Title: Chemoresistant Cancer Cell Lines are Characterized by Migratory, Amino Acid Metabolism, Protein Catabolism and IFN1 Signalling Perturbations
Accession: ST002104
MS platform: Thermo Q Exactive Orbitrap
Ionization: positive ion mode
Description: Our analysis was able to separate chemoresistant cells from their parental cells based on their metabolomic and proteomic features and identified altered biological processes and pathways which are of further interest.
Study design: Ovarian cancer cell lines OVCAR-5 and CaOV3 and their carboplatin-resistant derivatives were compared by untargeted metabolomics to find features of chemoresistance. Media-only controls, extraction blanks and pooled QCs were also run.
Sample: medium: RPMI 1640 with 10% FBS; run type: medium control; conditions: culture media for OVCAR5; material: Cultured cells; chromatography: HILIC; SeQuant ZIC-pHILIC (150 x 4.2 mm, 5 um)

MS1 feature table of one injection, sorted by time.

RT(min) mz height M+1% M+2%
21.89 155.1271 2.6e6 - -
21.89 191.1028 2.5e6 9 -
21.90 147.0905 7.5e5 - -
21.90 359.2037 6.9e5 - -
21.90 147.1323 6.5e5 - -
21.93 147.0968 5.1e5 - -
22.01 104.0707 4.8e5 - -
22.21 142.9481 4.7e5 - -
22.29 145.0015 5.2e5 - -
22.37 97.9915 1.6e6 - -
22.66 144.9629 4.9e5 - -
22.77 145.0024 5.5e5 - -
22.92 97.9914 1.4e6 - -
23.00 175.1829 1.3e6 - -
23.01 175.0571 1.7e6 - -
23.01 413.2879 5.5e5 - -
23.08 523.3420 7.3e5 - -
23.08 447.2072 4.7e5 - -
23.09 175.1395 3.4e6 - -
23.09 197.1009 2.4e6 - -
23.09 175.0851 1.3e6 - -
23.11 87.0789 4.7e5 - -
23.12 116.0707 2.7e6 - -
23.12 387.1777 5.1e5 - -
23.12 621.3171 4.9e5 - -
23.14 157.1086 5.7e5 - -
23.15 371.2122 1.1e6 - -
23.17 130.0975 3.3e6 - -
23.17 350.2334 1.2e6 - -
23.17 276.7279 5.5e5 - -
23.17 146.1651 4.8e5 - -
23.18 175.0533 7.7e5 - -
23.18 237.0407 6.9e5 - -
23.18 411.1437 6.0e5 - -
23.20 220.1131 1.3e6 - -
23.20 254.0921 1.1e6 - -
23.20 278.0591 5.0e5 - -
23.22 97.9914 1.5e6 - -
23.22 104.0707 5.2e5 - -
23.32 212.1120 5.0e5 - -
23.34 175.1752 5.0e5 - -
23.36 97.9915 1.4e6 - -
23.42 212.1344 4.8e5 - -
23.65 189.1346 3.2e6 9 -
23.65 144.9703 5.9e5 - -
23.68 144.9941 6.6e5 - -
23.71 144.9923 6.6e5 - -
23.73 145.0018 4.9e5 - -
23.93 97.9914 1.5e6 - -
24.04 97.9915 1.5e6 - -
24.09 242.8806 5.0e5 - -
24.33 212.0875 1.5e6 - -
24.39 97.9915 1.5e6 - -
24.39 119.0397 5.5e5 - -
24.89 244.8783 6.2e5 - -
24.97 212.1285 6.3e5 - -
25.12 212.0874 1.8e6 - -
25.13 212.0613 5.2e5 - -
25.31 212.0616 4.8e5 - -
25.37 212.1121 5.1e5 - -
25.67 123.9549 1.5e6 - -
25.72 121.9581 2.5e6 - -
25.74 220.1906 1.6e6 - -
25.81 97.9915 1.8e6 - -
26.02 167.1430 6.7e5 - -
26.10 212.0872 1.6e6 - -
26.23 125.9537 1.1e6 - -
26.24 120.9823 6.6e5 - -
26.32 185.1537 1.1e6 - -
26.34 138.9846 5.4e5 - -
26.34 212.1121 4.9e5 - -
26.39 203.1642 9.1e5 - -
26.86 212.0875 1.8e6 - -
26.91 234.0771 1.1e6 - -
26.99 312.2168 9.6e5 22 -
26.99 274.9317 9.1e5 - -
26.99 104.0707 8.3e5 - -
26.99 196.9544 7.8e5 - -
26.99 165.0547 7.6e5 - -
26.99 294.2064 7.2e5 23 -
26.99 183.0654 6.5e5 - -
26.99 277.1794 5.1e5 - -
26.99 221.1170 4.9e5 - -
27.00 171.1129 2.6e6 - -
27.00 209.9149 1.9e6 - -
27.00 189.8811 1.9e6 - -
27.00 211.9131 1.6e6 - -
27.00 300.8457 1.3e6 - -
27.00 269.9761 1.3e6 - -
27.00 298.8475 1.1e6 - -
27.00 325.8487 9.6e5 - -
27.00 506.7076 8.6e5 - -
27.00 243.1957 8.5e5 - -
27.00 161.0962 8.3e5 14 -
27.00 281.8198 7.9e5 - -
27.00 301.8297 7.7e5 - -
27.00 389.7780 7.2e5 - -
27.00 191.9991 6.7e5 - -
27.00 302.8441 6.3e5 - -
27.00 299.8313 5.5e5 - -
27.00 391.7760 5.0e5 - -
27.02 411.7799 3.3e6 9 -
27.02 210.8990 3.2e6 - -
27.02 212.8970 2.8e6 - -
27.02 502.7113 2.7e6 10 83
27.02 187.8829 2.1e6 - -
27.02 192.8877 2.0e6 - -
27.02 234.9187 1.7e6 - -
27.02 417.7749 1.4e6 - -
27.02 283.8175 1.1e6 - -
27.02 500.7132 1.1e6 - -
27.02 323.8505 8.5e5 - -
27.02 593.6423 8.0e5 - -
27.02 156.0768 8.0e5 - -
27.02 214.8949 7.2e5 - -
27.02 330.2639 5.6e5 - -
27.04 219.8991 2.7e6 - -
27.04 221.8974 2.2e6 - -
27.04 194.8859 1.7e6 - -
27.04 236.9172 1.3e6 - -
27.04 89.9399 5.8e5 - -
27.04 223.8954 5.5e5 - -
27.04 399.7625 4.8e5 - -
27.05 310.8300 1.1e6 - -
27.05 257.2109 9.6e5 - -
27.05 591.6435 9.6e5 - -
27.05 308.8319 8.9e5 - -
27.05 274.2379 5.8e5 - -
27.05 103.0867 5.4e5 - -
27.07 349.2646 2.7e6 16 -
27.07 313.9834 2.5e6 - -
27.07 194.1177 1.3e6 - -
27.07 257.1515 9.4e5 - -
27.07 346.9820 8.9e5 - -
27.07 391.9599 8.4e5 - -
27.07 193.9880 8.3e5 - -
27.07 308.0911 7.8e5 - -
27.07 312.9866 7.2e5 - -
27.07 194.0847 7.2e5 - -
27.07 254.9387 7.1e5 - -
27.07 233.9674 6.5e5 - -
27.07 168.0690 6.2e5 - -
27.07 312.8279 6.0e5 - -
27.07 236.0062 5.5e5 - -
27.07 196.8844 5.1e5 - -
27.08 427.9322 6.4e5 - -
27.08 212.0612 6.3e5 - -
27.08 297.9616 6.3e5 - -
27.08 280.9352 4.8e5 - -
27.10 331.9446 4.7e5 - -
27.11 349.7661 1.6e6 28 -
27.11 174.0011 6.6e5 - -
27.13 249.1848 7.2e5 - -
27.13 217.1798 4.9e5 - -
27.13 121.0189 4.6e5 - -
27.14 278.2118 1.5e6 - -
27.14 177.0548 6.8e5 - -
27.14 197.0171 5.1e5 - -
27.16 158.1540 2.9e6 11 -
27.16 327.0081 1.7e6 - -
27.16 199.1693 1.0e6 - -
27.16 244.2272 6.1e5 - -
27.16 205.0861 4.9e5 - -
27.17 316.2845 2.4e6 29 -
27.17 149.0233 2.3e6 - -
27.17 360.1805 1.6e6 - -
27.17 343.1539 1.2e6 - -
27.17 497.3379 1.2e6 - -
27.17 223.0965 1.0e6 - -
27.17 277.2296 9.4e5 - -
27.17 331.0021 6.8e5 - -
27.17 199.9900 5.7e5 - -
27.19 329.0051 1.8e6 - -
27.19 253.1796 5.5e5 - -
27.19 340.6921 5.3e5 - -
27.19 286.2740 5.2e5 - -
27.20 304.2481 1.5e6 - -
27.20 192.1385 7.2e5 - -
27.20 313.1759 7.1e5 - -
27.20 476.3293 6.6e5 - -
27.22 163.0754 1.8e6 - -
27.22 238.1435 6.7e5 - -
27.22 194.1540 4.9e5 - -
27.23 119.0397 1.3e6 - -
27.23 410.3373 6.3e5 - -
27.23 171.1491 6.1e5 - -
27.23 344.3165 5.1e5 - -
27.25 324.2169 4.7e5 - -
27.27 271.2265 9.5e5 - -
27.28 276.7276 2.9e6 - -
27.28 331.2539 1.6e6 44 -
27.28 138.0914 6.1e5 - -
27.28 453.0892 5.9e5 - -
27.30 196.1697 9.8e5 - -
27.30 253.1912 5.9e5 - -
27.31 299.2579 5.9e5 - -
27.31 340.0946 5.4e5 - -
27.33 232.1907 3.0e6 - -
27.33 227.1938 9.4e5 - -
27.33 683.5225 7.1e5 - -
